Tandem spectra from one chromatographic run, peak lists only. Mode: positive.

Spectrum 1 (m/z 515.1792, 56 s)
TOP: 259.074 / 273.053
HIGH: 241.063 / 282.090
MID: 327.100 / 242.047 / 343.132 / 325.121 / 217.063 / 326.116 / 410.174 / 283.074 / 274.057 / 260.077 / 285.134 / 352.096 / 283.092 / 370.106

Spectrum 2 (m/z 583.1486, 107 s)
TOP: 275.048 / 293.058 / 307.038 / 319.038
HIGH: 234.021 / 274.040 / 316.074 / 361.084
MID: 411.100 / 360.101 / 232.042 / 227.103 / 273.032 / 261.032 / 276.032 / 393.089 / 308.041 / 287.100

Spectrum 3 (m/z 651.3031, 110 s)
TOP: 387.192
MID: 388.195 / 222.076 / 328.118
LOW: 208.060 / 300.123 / 107.049 / 121.065 / 162.055

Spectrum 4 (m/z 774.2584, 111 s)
TOP: 387.192 / 266.066 / 370.113
HIGH: 334.092 / 388.195
MID: 439.135 / 316.082 / 352.103 / 265.071 / 283.081 / 236.055 / 238.071 / 290.066 / 371.110 / 247.060 / 306.097 / 403.114 / 179.034

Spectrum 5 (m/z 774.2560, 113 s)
TOP: 387.192 / 266.066 / 370.114
HIGH: 334.092 / 388.195
MID: 316.082 / 439.135 / 352.103 / 236.055 / 265.071 / 238.071 / 283.081 / 247.060 / 306.097 / 290.066 / 371.110 / 403.114 / 229.050

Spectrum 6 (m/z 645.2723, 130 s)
TOP: 645.273
MID: 346.104 / 426.070
LOW: 408.060 / 364.114 / 427.073 / 498.090 / 347.107 / 444.081 / 230.056 / 328.093 / 350.158 / 184.061 / 213.124 / 627.135 / 117.055

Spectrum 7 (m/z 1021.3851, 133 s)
TOP: 511.197
HIGH: 346.118 / 320.139
MID: 447.199 / 282.120 / 512.200 / 256.141
LOW: 328.108 / 493.187 / 347.121

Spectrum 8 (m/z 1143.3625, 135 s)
TOP: 266.066 / 334.092 / 316.082
HIGH: 370.113 / 599.151 / 511.197 / 247.060
MID: 236.055 / 352.103 / 288.087 / 531.124 / 403.115 / 265.071 / 290.066 / 238.072 / 335.086 / 157.061 / 346.118

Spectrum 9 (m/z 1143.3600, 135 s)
TOP: 266.066 / 334.092 / 316.082
HIGH: 370.113 / 446.193 / 599.151 / 352.103 / 247.060
MID: 290.066 / 511.196 / 531.124 / 447.198 / 236.055 / 288.087 / 179.034 / 403.113 / 346.119 / 335.087

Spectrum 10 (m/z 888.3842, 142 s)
TOP: 495.220
MID: 888.385 / 394.172 / 350.183 / 293.124 / 496.223 / 359.204 / 534.267 / 376.162 / 752.370 / 871.358 / 587.309 / 477.209
LOW: 578.258 / 451.194 / 276.098 / 844.358 / 433.219

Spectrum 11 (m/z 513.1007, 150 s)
TOP: 337.068
HIGH: 513.100 / 213.123 / 186.058
MID: 219.059 / 142.069 / 220.043 / 338.071 / 378.065 / 293.078 / 160.043 / 446.194 / 262.053
LOW: 116.071 / 468.176 / 282.120 / 354.064 / 120.081

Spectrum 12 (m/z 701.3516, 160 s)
TOP: 213.123
MID: 376.151 / 183.149 / 279.098 / 245.114 / 116.071 / 214.127
LOW: 211.144 / 251.103 / 213.088 / 201.123 / 229.118

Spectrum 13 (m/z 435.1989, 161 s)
TOP: 270.120 / 244.141
MID: 435.199
LOW: 271.124 / 417.188 / 127.098 / 173.103 / 245.144 / 364.162

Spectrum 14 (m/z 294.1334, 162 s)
TOP: 259.097 / 258.113 / 140.071 / 217.086 / 276.123 / 182.081
HIGH: 200.092 / 198.076 / 189.091 / 276.159 / 154.086
MID: 120.081 / 138.055 / 231.102 / 137.060 / 230.118 / 121.028 / 277.107

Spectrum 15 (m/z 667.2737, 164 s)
TOP: 649.264
MID: 375.147 / 650.267 / 229.118 / 403.142 / 605.275 / 316.074
LOW: 334.084 / 590.190 / 212.092 / 136.076 / 344.069 / 181.005 / 173.056 / 376.150 / 320.149 / 213.123 / 550.232

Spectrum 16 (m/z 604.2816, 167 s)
TOP: 245.077 / 201.123
HIGH: 229.118 / 344.145 / 243.134 / 217.082
MID: 275.197 / 229.098 / 213.124 / 358.161 / 326.135 / 184.097 / 197.128 / 386.156 / 473.188 / 298.140 / 185.056 / 183.113

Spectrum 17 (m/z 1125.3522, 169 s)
TOP: 316.082 / 266.066 / 334.092
HIGH: 318.097 / 599.151 / 236.055 / 229.050 / 247.060 / 306.061 / 370.114 / 668.173
MID: 352.103 / 531.125 / 581.140 / 421.123 / 290.066 / 490.147 / 686.184

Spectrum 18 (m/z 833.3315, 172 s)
TOP: 328.114
HIGH: 427.183 / 399.188 / 629.242
MID: 213.087 / 611.231 / 512.163 / 631.273 / 345.141 / 530.173 / 381.177 / 205.097 / 329.118
LOW: 417.162 / 484.168 / 187.108 / 215.103 / 630.245

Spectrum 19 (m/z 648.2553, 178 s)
TOP: 648.256
HIGH: 366.182
MID: 367.185
LOW: 283.081 / 213.123 / 133.086 / 114.128

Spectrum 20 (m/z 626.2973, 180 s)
TOP: 365.193
HIGH: 429.192 / 530.272 / 339.214 / 594.271
MID: 461.218 / 403.213 / 417.225 / 366.197 / 397.220 / 531.275 / 626.298 / 379.209 / 252.146 / 435.239 / 371.240 / 347.183 / 562.299

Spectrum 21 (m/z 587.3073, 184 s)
TOP: 309.181 / 120.081
HIGH: 213.124
MID: 310.185
LOW: 129.066 / 133.065 / 144.102 / 121.084 / 116.071 / 190.107 / 279.134

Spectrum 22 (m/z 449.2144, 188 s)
TOP: 284.136 / 258.156
MID: 449.215 / 285.139
LOW: 364.162 / 272.114 / 173.103 / 189.040 / 259.161 / 431.204 / 127.098

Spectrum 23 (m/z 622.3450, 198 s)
TOP: 120.081 / 277.155
HIGH: 390.239
MID: 213.160 / 249.160 / 185.165 / 461.312 / 259.144 / 160.076 / 362.244 / 289.212 / 489.307 / 391.241 / 278.158 / 233.113
LOW: 121.084 / 376.224 / 463.231

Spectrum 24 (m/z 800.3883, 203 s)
TOP: 463.230 / 298.151
HIGH: 272.172
MID: 464.233 / 299.155 / 273.175
LOW: 364.161 / 445.219

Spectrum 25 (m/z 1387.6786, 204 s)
TOP: 463.230
MID: 298.151 / 272.172 / 464.233
LOW: 495.203

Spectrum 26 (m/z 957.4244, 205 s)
TOP: 495.202 / 463.230
HIGH: 330.123 / 304.144 / 298.151 / 272.172
MID: 496.205 / 464.233 / 364.162
LOW: 331.126 / 477.192 / 299.155 / 445.219 / 173.103 / 305.148

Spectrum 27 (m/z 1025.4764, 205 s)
TOP: 495.202 / 330.123
HIGH: 304.144
MID: 496.205
LOW: 463.230 / 331.126 / 364.162 / 477.192 / 305.147 / 298.151 / 173.103

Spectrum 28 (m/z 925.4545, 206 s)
TOP: 463.230
HIGH: 298.151 / 272.172
MID: 464.234
LOW: 495.202 / 445.220 / 330.123 / 299.155 / 364.162 / 304.144

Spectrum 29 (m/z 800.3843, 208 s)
TOP: 463.230
HIGH: 298.151 / 272.172
MID: 464.234
LOW: 299.155 / 213.124 / 273.176 / 364.162 / 495.202 / 330.123 / 445.220

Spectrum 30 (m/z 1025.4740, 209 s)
TOP: 495.202 / 330.123
HIGH: 304.144
MID: 496.206 / 463.230 / 213.123 / 298.152 / 272.172
LOW: 331.127 / 477.191 / 364.161

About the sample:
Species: Streptomyces sp.
Mass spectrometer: Q Exactive
Method: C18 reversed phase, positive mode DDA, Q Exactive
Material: culture extract
Extract: methanol
Medium: ISP-2 agar
Time: 14 days
Study: 100 actinobacteria strains in ISP-2 media
